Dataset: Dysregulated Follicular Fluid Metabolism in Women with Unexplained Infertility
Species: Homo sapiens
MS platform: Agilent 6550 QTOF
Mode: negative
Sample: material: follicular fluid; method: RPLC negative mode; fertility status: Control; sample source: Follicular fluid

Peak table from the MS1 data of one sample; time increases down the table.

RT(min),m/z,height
5.61,490.9853,5.2e2
5.61,384.0656,4.8e2
5.61,132.9883,4.2e2
5.63,309.1654,1.6e3
5.63,230.9912,1.3e3
5.63,170.8313,1.2e3
5.63,318.9838,9.2e2
5.63,440.9963,8.4e2
5.63,352.9849,8.3e2
5.63,354.9896,8.0e2
5.63,292.9798,6.9e2
5.63,332.9807,6.7e2
5.63,452.9912,6.3e2
5.63,460.9778,4.9e2
5.63,194.0807,4.9e2
5.63,513.0215,4.8e2
5.63,256.9864,4.6e2
5.63,219.0018,3.9e2
5.65,434.9944,8.8e2
5.65,198.9510,8.0e2
5.65,166.9924,7.9e2
5.65,268.9853,7.8e2
5.65,210.9909,6.0e2
5.65,206.9862,5.9e2
5.65,207.0386,5.4e2
5.65,264.8886,4.7e2
5.65,208.9310,3.3e2
5.66,330.9810,1.1e3
5.66,324.9872,1.1e3
5.66,358.9847,1.0e3
5.66,344.9841,7.8e2
5.66,438.9847,6.7e2
5.66,175.8339,6.4e2
5.66,266.8828,5.3e2
5.70,381.1311,2.4e3
5.70,281.0576,1.3e3
5.70,253.1314,1.0e3
5.70,143.1040,9.1e2
5.70,481.2020,9.0e2
5.70,298.9864,8.9e2
